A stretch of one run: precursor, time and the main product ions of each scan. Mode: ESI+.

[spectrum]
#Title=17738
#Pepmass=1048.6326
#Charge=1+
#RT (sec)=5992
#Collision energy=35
Peak m/z  Abundance
459.293  0.13
460.474  0.04
518.384  1.00
519.364  0.51
820.820  0.03

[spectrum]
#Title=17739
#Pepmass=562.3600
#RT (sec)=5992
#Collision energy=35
Peak m/z  Abundance
275.065  0.27
313.220  0.05
413.292  1.00
516.398  0.03
527.351  0.06
542.609  0.04
544.692  0.04

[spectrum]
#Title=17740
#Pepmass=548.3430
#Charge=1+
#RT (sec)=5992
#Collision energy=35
Peak m/z  Abundance
275.168  0.30
276.118  0.14
413.297  1.00
414.407  0.95

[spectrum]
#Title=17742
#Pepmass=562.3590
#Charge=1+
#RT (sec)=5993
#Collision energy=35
Peak m/z  Abundance
275.077  0.16
413.412  1.00
462.384  0.06
543.551  0.05
545.248  0.04

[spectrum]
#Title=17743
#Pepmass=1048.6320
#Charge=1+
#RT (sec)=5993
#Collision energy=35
Peak m/z  Abundance
459.241  0.10
460.342  0.05
518.317  1.00
519.223  0.25
519.830  0.03
613.405  0.04
1030.445  0.04

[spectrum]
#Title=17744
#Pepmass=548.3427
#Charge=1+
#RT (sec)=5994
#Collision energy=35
Peak m/z  Abundance
275.079  0.27
276.156  0.04
313.214  0.04
413.337  1.00
414.315  0.53

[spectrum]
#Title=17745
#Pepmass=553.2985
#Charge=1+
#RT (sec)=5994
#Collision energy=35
Peak m/z  Abundance
435.342  1.00

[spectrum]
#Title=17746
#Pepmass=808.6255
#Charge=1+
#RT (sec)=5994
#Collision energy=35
Peak m/z  Abundance
419.369  0.05
496.418  1.00
497.400  0.29

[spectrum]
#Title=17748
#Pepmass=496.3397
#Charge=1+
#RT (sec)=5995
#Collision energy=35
Peak m/z  Abundance
184.064  0.87
478.467  1.00

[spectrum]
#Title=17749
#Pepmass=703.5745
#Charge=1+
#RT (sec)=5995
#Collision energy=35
Peak m/z  Abundance
264.922  0.03
347.309  0.05
447.154  0.04
485.452  0.05
491.397  0.06
492.351  0.09
567.275  0.08
626.473  0.05
643.568  0.04
667.557  0.03
685.490  1.00
686.370  0.04

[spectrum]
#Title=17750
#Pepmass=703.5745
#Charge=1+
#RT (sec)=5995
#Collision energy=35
Peak m/z  Abundance
339.257  0.04
492.450  0.07
521.278  0.05
534.460  0.03
563.509  0.21
569.477  0.06
575.586  0.03
604.487  0.08
605.607  0.06
616.558  0.04
685.491  1.00
686.450  0.46
687.435  0.05
695.010  0.04

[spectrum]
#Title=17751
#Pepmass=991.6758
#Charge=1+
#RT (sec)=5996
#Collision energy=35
Peak m/z  Abundance
478.443  0.37
479.405  0.11
496.296  1.00
497.406  0.23
510.388  0.10
679.293  0.13
932.495  0.03

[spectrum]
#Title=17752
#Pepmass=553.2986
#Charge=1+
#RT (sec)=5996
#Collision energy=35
Peak m/z  Abundance
435.334  1.00

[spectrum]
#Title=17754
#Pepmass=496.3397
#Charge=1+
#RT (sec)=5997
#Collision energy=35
Peak m/z  Abundance
183.999  0.85
478.394  1.00

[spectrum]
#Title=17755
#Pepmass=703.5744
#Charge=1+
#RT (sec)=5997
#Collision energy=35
Peak m/z  Abundance
347.261  0.05
364.319  0.14
451.080  0.04
492.434  0.05
529.135  0.03
562.930  0.03
567.470  0.10
568.438  0.07
626.468  0.09
642.978  0.03
685.463  1.00
686.426  0.10

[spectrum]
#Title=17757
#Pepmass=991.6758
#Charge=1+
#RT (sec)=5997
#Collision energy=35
Peak m/z  Abundance
478.444  0.28
479.491  0.08
496.305  1.00
497.326  0.27
510.290  0.04
662.445  0.04
679.479  0.18
680.429  0.05
740.950  0.07
890.648  0.05

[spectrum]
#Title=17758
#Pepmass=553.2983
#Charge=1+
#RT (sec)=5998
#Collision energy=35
Peak m/z  Abundance
435.351  1.00

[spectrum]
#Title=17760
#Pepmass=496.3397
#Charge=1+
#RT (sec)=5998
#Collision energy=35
Peak m/z  Abundance
183.981  0.81
478.458  1.00

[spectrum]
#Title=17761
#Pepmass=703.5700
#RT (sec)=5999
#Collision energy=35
Peak m/z  Abundance
337.378  0.07
364.239  0.06
421.448  0.11
447.210  0.11
461.758  0.06
463.359  0.05
491.237  0.08
529.210  0.06
561.523  0.06
577.274  0.10
615.751  0.06
649.784  0.05
685.460  1.00
686.286  0.05

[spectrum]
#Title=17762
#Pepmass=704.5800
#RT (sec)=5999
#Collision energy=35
Peak m/z  Abundance
287.794  0.06
338.405  0.04
492.595  0.07
563.599  0.33
618.530  0.03
626.355  0.04
660.822  0.06
685.489  1.00
686.489  0.68
687.675  0.04

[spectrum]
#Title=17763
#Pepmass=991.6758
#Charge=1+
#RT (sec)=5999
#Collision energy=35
Peak m/z  Abundance
478.422  0.25
479.426  0.10
496.319  1.00
497.430  0.22
510.364  0.04
511.508  0.03
679.415  0.14
680.516  0.04

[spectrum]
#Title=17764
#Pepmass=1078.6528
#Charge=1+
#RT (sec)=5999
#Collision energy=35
Peak m/z  Abundance
479.248  0.31
490.301  0.75
1073.249  1.00

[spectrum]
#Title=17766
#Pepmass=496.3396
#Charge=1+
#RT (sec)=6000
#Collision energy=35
Peak m/z  Abundance
183.967  1.00
185.094  0.16
478.430  0.65
479.410  0.68

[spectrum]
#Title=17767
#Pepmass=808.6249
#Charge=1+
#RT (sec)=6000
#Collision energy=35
Peak m/z  Abundance
419.312  0.06
496.436  1.00

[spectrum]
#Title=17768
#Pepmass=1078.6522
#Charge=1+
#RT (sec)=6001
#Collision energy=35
Peak m/z  Abundance
286.121  0.23
511.333  0.51
547.229  0.58
566.375  0.45
633.881  0.18
645.365  0.21
764.746  0.86
875.063  1.00
901.055  0.36
931.654  0.38
1019.476  0.82
1059.787  0.77

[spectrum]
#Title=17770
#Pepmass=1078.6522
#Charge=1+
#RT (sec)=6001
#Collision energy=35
Peak m/z  Abundance
506.215  0.56
572.079  0.41
602.660  1.00
861.448  0.34
890.965  0.43
959.800  0.79
1061.724  0.73

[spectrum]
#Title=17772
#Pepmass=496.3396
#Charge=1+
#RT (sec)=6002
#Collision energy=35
Peak m/z  Abundance
183.979  0.99
185.002  0.08
478.454  1.00
479.435  0.40

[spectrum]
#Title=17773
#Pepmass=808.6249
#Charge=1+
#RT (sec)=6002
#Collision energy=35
Peak m/z  Abundance
419.463  0.05
496.426  1.00

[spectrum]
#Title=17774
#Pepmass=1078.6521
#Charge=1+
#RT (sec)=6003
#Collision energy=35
Peak m/z  Abundance
518.676  0.45
621.276  0.75
747.307  0.35
838.340  0.92
934.216  0.95
1014.267  0.49
1059.667  1.00

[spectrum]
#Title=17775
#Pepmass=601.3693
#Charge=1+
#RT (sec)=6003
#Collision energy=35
Peak m/z  Abundance
275.113  0.21
413.385  1.00
583.060  0.04

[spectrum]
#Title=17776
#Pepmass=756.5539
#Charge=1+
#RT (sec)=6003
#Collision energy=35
Peak m/z  Abundance
283.093  0.12
478.460  0.24
482.409  0.08
500.765  0.14
528.565  0.06
544.220  0.22
587.719  0.20
654.351  0.17
655.572  1.00
679.730  0.48
712.472  0.40
722.465  0.20
737.592  0.05
738.982  0.21

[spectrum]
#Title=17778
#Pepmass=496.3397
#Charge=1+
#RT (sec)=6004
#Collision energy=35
Peak m/z  Abundance
184.038  1.00
185.120  0.07
478.394  0.93
479.392  0.36

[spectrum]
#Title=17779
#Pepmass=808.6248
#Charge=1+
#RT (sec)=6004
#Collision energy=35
Peak m/z  Abundance
419.423  0.07
496.430  1.00

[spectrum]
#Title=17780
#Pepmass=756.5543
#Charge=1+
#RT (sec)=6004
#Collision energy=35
Peak m/z  Abundance
262.137  0.06
496.305  0.09
500.251  0.04
579.659  0.04
615.714  0.03
625.026  0.03
654.426  0.09
655.361  1.00
666.687  0.04
668.824  0.05
713.985  0.03
738.496  0.14

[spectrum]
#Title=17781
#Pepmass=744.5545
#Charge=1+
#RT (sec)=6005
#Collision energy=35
Peak m/z  Abundance
603.618  1.00
726.753  0.05

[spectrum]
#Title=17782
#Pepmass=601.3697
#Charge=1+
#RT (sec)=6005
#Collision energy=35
Peak m/z  Abundance
275.089  0.14
413.285  1.00

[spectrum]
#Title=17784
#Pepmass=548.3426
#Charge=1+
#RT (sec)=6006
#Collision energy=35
Peak m/z  Abundance
275.057  0.21
413.322  1.00

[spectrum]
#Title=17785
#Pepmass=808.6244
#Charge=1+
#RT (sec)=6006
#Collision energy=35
Peak m/z  Abundance
419.412  0.04
496.413  1.00
497.425  0.30

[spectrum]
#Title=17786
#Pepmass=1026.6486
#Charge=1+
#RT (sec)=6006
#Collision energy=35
Peak m/z  Abundance
496.603  0.72
509.268  0.28
671.533  0.36
684.393  0.16
716.543  0.17
773.467  0.80
866.138  0.36
917.623  0.25
929.443  0.20
956.755  0.18
985.536  0.21
993.589  0.28
1009.974  0.49
1010.819  1.00

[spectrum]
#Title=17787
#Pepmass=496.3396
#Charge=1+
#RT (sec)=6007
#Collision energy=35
Peak m/z  Abundance
184.070  0.80
185.008  0.41
186.029  0.21
449.189  0.03
479.534  0.64
480.505  1.00

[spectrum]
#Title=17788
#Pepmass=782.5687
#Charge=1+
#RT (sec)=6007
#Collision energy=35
Peak m/z  Abundance
262.040  1.00
469.503  0.27
470.717  0.25
487.268  0.25
527.767  0.27
529.480  0.33
530.503  0.50
531.413  0.57
593.755  0.31
600.948  0.25
721.512  0.41
722.594  0.26
737.965  0.23
763.982  0.58

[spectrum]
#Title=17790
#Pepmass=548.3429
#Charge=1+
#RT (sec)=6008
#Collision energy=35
Peak m/z  Abundance
275.049  0.24
313.269  0.03
413.296  1.00

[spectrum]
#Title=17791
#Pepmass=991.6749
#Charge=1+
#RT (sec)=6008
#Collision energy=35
Peak m/z  Abundance
478.500  0.34
496.386  1.00
510.338  0.10
679.306  0.18
932.338  0.04

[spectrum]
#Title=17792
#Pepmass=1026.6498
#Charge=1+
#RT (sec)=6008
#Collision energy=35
Peak m/z  Abundance
568.654  0.26
617.147  0.08
753.442  0.07
771.732  0.20
799.957  0.12
846.647  0.23
865.058  0.25
891.319  0.20
926.778  0.07
966.021  0.20
969.514  0.13
976.974  0.11
979.725  0.23
1008.595  1.00

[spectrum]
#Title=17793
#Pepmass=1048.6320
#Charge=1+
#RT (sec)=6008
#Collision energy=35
Peak m/z  Abundance
459.181  0.17
518.346  1.00
528.492  0.04
989.505  0.03
1029.920  0.04

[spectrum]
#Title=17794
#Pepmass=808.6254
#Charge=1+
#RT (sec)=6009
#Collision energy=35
Peak m/z  Abundance
419.369  0.05
496.413  1.00
497.503  0.31

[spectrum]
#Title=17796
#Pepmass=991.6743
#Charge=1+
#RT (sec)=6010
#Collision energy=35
Peak m/z  Abundance
478.428  0.42
496.371  1.00
510.444  0.06
679.479  0.22

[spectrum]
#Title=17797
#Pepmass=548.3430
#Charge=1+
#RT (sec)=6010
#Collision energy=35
Peak m/z  Abundance
275.076  0.21
313.322  0.03
413.315  1.00

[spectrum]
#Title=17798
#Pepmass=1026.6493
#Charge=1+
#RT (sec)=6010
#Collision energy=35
Peak m/z  Abundance
450.404  0.52
503.478  0.74
865.320  0.30
900.718  0.48
910.027  1.00

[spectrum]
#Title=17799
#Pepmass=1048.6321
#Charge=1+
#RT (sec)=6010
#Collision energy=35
Peak m/z  Abundance
459.228  0.06
518.438  1.00

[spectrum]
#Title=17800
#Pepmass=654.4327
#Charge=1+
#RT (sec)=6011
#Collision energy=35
Peak m/z  Abundance
196.161  0.82
210.185  1.00
214.126  0.51
228.067  0.49
426.905  0.28
432.397  0.21
441.309  0.80
445.000  0.24
526.457  0.14
527.440  0.66
541.534  0.72
626.637  0.47
636.008  0.19
636.630  0.16

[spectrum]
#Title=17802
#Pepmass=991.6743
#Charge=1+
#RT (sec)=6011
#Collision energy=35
Peak m/z  Abundance
478.414  0.44
496.372  1.00
510.508  0.08
679.332  0.31

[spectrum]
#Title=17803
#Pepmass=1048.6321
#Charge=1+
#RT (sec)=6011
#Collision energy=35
Peak m/z  Abundance
459.359  0.18
518.327  1.00

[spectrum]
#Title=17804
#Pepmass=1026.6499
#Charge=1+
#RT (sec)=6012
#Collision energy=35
Peak m/z  Abundance
450.073  1.00
478.076  0.75
495.876  0.13
700.596  0.54
730.788  0.39
779.718  0.10
806.606  0.23
845.042  0.18
846.702  0.28
858.480  0.31
913.476  0.11
972.105  0.26
1008.163  0.13
1008.903  0.38

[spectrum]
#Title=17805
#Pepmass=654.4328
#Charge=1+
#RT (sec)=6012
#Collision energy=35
Peak m/z  Abundance
196.151  0.71
210.159  1.00
214.120  0.44
228.056  0.44
314.285  0.09
413.006  0.11
427.317  0.16
441.327  0.42
527.339  0.47
541.293  0.91
554.463  0.07
626.378  0.57
635.450  0.19
636.367  0.27

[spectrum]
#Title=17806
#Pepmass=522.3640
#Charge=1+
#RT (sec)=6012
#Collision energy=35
Peak m/z  Abundance
487.391  1.00
503.587  0.03
504.446  0.05

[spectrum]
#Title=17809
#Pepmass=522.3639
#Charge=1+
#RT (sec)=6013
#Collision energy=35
Peak m/z  Abundance
487.328  1.00
503.473  0.09
504.438  0.03

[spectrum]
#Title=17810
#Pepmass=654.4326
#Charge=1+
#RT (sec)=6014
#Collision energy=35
Peak m/z  Abundance
196.086  0.45
210.105  0.83
214.067  0.76
214.999  0.06
228.124  0.41
427.265  0.35
441.374  0.54
459.098  0.07
527.114  0.80
541.313  1.00
626.456  0.29
635.155  0.07
636.115  0.15
637.580  0.05

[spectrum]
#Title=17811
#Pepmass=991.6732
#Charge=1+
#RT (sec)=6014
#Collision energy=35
Peak m/z  Abundance
478.385  0.29
479.436  0.37
480.371  0.06
496.333  1.00
497.320  1.00
498.316  0.12
510.342  0.05
511.386  0.07
679.354  0.14
680.332  0.17
683.526  0.03
933.474  0.05

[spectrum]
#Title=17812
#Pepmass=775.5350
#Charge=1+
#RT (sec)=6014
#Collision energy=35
Peak m/z  Abundance
611.569  0.05
613.591  1.00
739.533  0.04
757.645  0.09

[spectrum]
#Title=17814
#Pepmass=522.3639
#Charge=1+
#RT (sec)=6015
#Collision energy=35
Peak m/z  Abundance
487.319  1.00

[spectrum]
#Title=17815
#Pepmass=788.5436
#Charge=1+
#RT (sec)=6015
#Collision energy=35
Peak m/z  Abundance
603.476  1.00
770.710  0.03
771.324  0.07

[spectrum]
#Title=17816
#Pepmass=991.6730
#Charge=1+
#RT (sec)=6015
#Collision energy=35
Peak m/z  Abundance
478.357  0.31
479.481  0.32
480.417  0.06
496.389  1.00
497.309  0.94
498.319  0.24
510.391  0.04
679.286  0.11
680.254  0.15
681.421  0.04
683.611  0.04
933.426  0.05

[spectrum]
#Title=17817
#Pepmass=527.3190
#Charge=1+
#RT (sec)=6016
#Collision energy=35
Peak m/z  Abundance
215.002  0.79
313.336  0.20
327.181  0.05
453.399  0.10
509.311  1.00
510.325  0.24

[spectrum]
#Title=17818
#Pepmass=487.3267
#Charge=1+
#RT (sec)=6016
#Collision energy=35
Peak m/z  Abundance
174.898  0.05
231.070  0.12
313.363  1.00
369.321  0.09
387.322  0.10
413.419  0.12
469.377  0.63

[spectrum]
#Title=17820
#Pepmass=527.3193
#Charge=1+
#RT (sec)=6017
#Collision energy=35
Peak m/z  Abundance
215.092  0.98
327.257  0.03
453.464  0.17
478.007  0.03
495.438  0.04
509.278  1.00
510.299  0.22

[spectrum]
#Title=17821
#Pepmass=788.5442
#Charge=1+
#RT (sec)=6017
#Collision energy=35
Peak m/z  Abundance
353.280  0.16
508.370  0.15
525.502  0.12
549.281  0.13
558.590  0.12
603.618  1.00
676.707  0.17
697.439  0.13
732.638  0.27
739.574  0.14
745.716  0.29
756.534  0.10
770.925  0.21
771.798  0.30

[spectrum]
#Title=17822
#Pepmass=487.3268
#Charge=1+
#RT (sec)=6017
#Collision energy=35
Peak m/z  Abundance
175.061  0.07
231.067  0.16
239.229  0.03
313.326  1.00
369.341  0.07
387.322  0.14
413.314  0.14
469.400  0.64

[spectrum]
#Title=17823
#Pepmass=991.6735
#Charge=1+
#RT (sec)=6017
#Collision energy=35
Peak m/z  Abundance
478.432  0.33
479.419  0.37
480.431  0.04
496.298  1.00
497.341  0.98
498.399  0.12
510.341  0.07
511.442  0.06
679.436  0.16
680.349  0.22
683.391  0.04

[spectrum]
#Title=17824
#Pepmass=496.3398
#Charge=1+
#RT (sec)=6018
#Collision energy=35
Peak m/z  Abundance
184.002  1.00
185.034  0.37
186.133  0.16
478.421  0.04
479.420  0.97
480.427  0.91

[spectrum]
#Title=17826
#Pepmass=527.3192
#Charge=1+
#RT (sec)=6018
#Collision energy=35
Peak m/z  Abundance
215.116  0.78
271.154  0.04
327.224  0.05
453.490  0.12
496.184  0.03
508.651  0.07
509.285  1.00
510.417  0.24

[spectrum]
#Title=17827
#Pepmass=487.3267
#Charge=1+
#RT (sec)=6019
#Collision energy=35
Peak m/z  Abundance
175.039  0.06
231.017  0.11
313.359  1.00
369.395  0.09
387.297  0.14
413.255  0.11
469.342  0.52

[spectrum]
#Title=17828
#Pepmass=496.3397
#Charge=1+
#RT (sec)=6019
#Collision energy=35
Peak m/z  Abundance
184.020  0.66
185.032  0.27
186.076  0.16
479.341  0.46
480.494  1.00

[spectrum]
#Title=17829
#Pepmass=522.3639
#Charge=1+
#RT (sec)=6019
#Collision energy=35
Peak m/z  Abundance
184.039  0.16
333.169  0.14
335.167  0.08
421.510  0.07
449.286  0.09
464.398  0.14
477.140  0.13
487.405  0.34
488.431  0.87
504.367  0.48
505.370  1.00
506.563  0.06
507.397  0.13
514.168  0.06

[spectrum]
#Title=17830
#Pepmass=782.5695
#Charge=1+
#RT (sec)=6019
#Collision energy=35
Peak m/z  Abundance
262.073  1.00
367.383  0.29
368.969  0.23
413.156  0.59
443.704  0.26
468.651  0.30
469.505  0.78
470.461  0.52
551.787  0.52
569.342  0.30
684.763  0.29
725.809  0.44
753.994  0.26
763.737  0.33

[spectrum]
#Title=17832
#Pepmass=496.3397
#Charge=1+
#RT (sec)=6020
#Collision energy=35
Peak m/z  Abundance
184.004  0.87
478.418  1.00

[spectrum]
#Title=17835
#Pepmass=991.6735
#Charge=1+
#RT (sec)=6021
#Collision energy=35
Peak m/z  Abundance
478.422  0.37
479.379  0.08
496.282  1.00
497.355  0.17
510.270  0.06
679.225  0.18

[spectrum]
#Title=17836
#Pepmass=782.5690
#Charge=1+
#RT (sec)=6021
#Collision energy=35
Peak m/z  Abundance
261.996  1.00
263.161  0.16
368.177  0.19
413.378  0.25
444.313  0.25
469.243  0.93
470.575  0.31
551.689  0.19
560.386  0.20
568.613  0.53
569.430  0.19
614.483  0.32
675.621  0.16
726.448  0.16

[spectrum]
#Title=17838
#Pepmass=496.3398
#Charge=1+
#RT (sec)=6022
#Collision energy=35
Peak m/z  Abundance
183.983  0.86
478.393  1.00

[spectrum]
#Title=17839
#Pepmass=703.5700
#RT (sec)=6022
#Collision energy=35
Peak m/z  Abundance
364.310  0.10
567.163  0.04
568.294  0.09
603.718  0.06
615.391  0.03
626.554  0.06
684.763  0.04
685.562  1.00

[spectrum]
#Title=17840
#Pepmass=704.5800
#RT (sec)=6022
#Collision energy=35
Peak m/z  Abundance
392.281  0.03
563.578  0.05
629.691  0.03
685.513  1.00
686.513  0.10

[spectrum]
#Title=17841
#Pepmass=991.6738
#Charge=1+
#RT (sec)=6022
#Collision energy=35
Peak m/z  Abundance
478.420  0.39
479.473  0.08
496.298  1.00
497.357  0.23
510.211  0.03
679.254  0.14

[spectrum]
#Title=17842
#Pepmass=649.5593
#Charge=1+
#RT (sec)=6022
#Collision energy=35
Peak m/z  Abundance
245.240  0.11
263.236  0.15
310.880  0.03
351.240  0.13
367.323  0.18
369.306  0.31
397.380  0.04
575.558  1.00
592.759  0.04
593.454  0.27
613.569  0.07
630.714  0.05
631.635  0.15

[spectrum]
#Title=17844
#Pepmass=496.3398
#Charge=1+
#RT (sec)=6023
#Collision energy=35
Peak m/z  Abundance
184.091  0.78
478.389  1.00

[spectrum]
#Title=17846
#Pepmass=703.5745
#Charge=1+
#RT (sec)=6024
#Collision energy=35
Peak m/z  Abundance
397.279  0.05
401.324  0.05
520.783  0.03
563.696  0.09
581.273  0.04
603.360  0.03
625.986  0.07
644.627  0.04
684.899  0.05
685.536  1.00
686.575  0.27

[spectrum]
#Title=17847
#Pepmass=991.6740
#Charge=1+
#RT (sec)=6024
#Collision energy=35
Peak m/z  Abundance
478.400  0.36
479.484  0.06
496.291  1.00
497.287  0.18
510.264  0.06
679.374  0.21

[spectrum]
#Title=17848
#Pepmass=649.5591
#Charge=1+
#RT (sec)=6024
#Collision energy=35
Peak m/z  Abundance
263.207  0.17
311.227  0.04
351.272  0.12
367.325  0.17
368.694  0.04
369.358  0.29
397.195  0.03
575.529  1.00
593.154  0.25
613.460  0.06
631.010  0.07
631.705  0.10

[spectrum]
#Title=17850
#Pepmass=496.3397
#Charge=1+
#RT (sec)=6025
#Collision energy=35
Peak m/z  Abundance
184.026  1.00
185.095  0.08
478.421  0.88
479.391  0.46

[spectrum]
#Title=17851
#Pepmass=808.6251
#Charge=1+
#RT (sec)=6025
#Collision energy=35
Peak m/z  Abundance
419.443  0.05
496.410  1.00

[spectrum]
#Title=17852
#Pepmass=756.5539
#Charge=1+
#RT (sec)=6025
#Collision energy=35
Peak m/z  Abundance
225.853  0.09
235.133  0.09
262.069  0.19
444.304  0.05
449.296  0.06
478.249  0.15
500.701  0.25
573.723  0.10
575.469  0.07
599.237  0.09
614.535  0.14
628.494  0.10
654.964  1.00
655.605  0.55

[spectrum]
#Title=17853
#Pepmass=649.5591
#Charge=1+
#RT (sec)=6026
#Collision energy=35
Peak m/z  Abundance
245.256  0.16
263.244  0.13
311.160  0.07
319.343  0.04
323.392  0.06
351.342  0.10
367.287  0.34
369.334  0.27
397.450  0.04
575.597  1.00
593.297  0.28
613.731  0.05
630.813  0.04
631.655  0.08

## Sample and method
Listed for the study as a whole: food metagenome, blank sample
Instrument: LTQ-FT (Thermo Fisher Scientific)
Sample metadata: food: Bread; organism: food metagenome
Project: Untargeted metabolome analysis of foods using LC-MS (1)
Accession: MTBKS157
